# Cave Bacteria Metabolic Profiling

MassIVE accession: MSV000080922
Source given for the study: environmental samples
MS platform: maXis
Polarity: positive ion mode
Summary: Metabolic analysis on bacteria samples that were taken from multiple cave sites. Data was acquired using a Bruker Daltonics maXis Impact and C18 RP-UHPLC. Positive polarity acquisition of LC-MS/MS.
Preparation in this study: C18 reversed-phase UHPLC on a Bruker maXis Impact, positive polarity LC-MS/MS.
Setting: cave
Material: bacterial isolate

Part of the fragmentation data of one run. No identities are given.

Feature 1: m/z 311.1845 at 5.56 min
strong (>30%): 209.118 210.119 237.109
medium (5-30%): 111.045 295.207 211.123 125.061 107.085 91.056 309.124 121.087 243.108 145.020 121.034 135.046 107.054 159.170 149.095

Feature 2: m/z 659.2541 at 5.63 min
strong (>30%): 349.005 311.256
medium (5-30%): 350.006 176.991 195.003 659.256 312.261 274.968 256.959 251.026 419.239 351.010 330.996 237.223
weak (<5%): 252.031 349.096 97.101 208.115

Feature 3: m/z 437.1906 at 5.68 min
strong (>30%): 437.191
medium (5-30%): 120.080 159.091 229.153 201.127 111.116 164.111 171.035 116.050 123.043 303.122 401.202 138.067 379.761 152.059 209.140 245.176 190.031

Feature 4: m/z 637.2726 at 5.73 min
strong (>30%): 311.257
medium (5-30%): 155.011 312.260 229.047
weak (<5%): 234.977 173.021 211.036 237.219 291.002 247.057 98.985 121.101

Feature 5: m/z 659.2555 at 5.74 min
strong (>30%): 311.257 659.254 349.005 330.993 269.039
medium (5-30%): 256.957 176.992 312.261 505.248 195.002 487.245 423.041 251.026 567.206 641.244 350.004 274.966 506.258

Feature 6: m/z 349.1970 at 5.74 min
strong (>30%): 349.196
medium (5-30%): 86.007 262.123 270.894 110.077 203.178 216.868 101.069 163.081 137.096 134.073 102.088 233.103 339.148 189.110 234.069 281.221 147.957

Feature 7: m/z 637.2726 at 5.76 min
strong (>30%): 311.257
medium (5-30%): 312.260 155.011 229.047 98.984
weak (<5%): 291.000 234.977 173.021 121.100 247.056 447.251 313.261 237.220 309.012 135.116 211.037 123.119

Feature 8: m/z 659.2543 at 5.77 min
strong (>30%): 659.254 311.256 349.005 330.992 176.994 505.250
medium (5-30%): 269.037 195.001 256.959 312.257 423.039 424.049 409.172 431.213 642.249 296.120 274.969 320.064

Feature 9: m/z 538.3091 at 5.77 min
strong (>30%): 495.268 415.301 496.269 538.310
medium (5-30%): 323.084 416.301 477.256 285.241 353.265 397.288 324.092 129.099 155.122 310.909 497.275 84.079 85.066 110.074

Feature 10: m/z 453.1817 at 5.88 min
strong (>30%): 285.240
medium (5-30%): 312.259 309.248 98.982 310.247 110.070 109.101 247.238 229.221 338.139 339.174 302.668 93.070 251.152 197.169 164.052 84.084 275.094

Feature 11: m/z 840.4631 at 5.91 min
strong (>30%): 285.242 426.260
medium (5-30%): 408.249 286.244 365.207 254.248 427.265 437.191
weak (<5%): 155.010 287.245 198.053 428.259 119.087 216.065 409.254 135.078 229.152 255.251

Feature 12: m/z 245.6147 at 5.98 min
strong (>30%): 136.931 154.940 118.920 154.074
medium (5-30%): 120.080 124.087 172.954 190.961 175.113 136.960 210.965 172.112 148.080 98.059 159.125 165.149 161.100 102.930
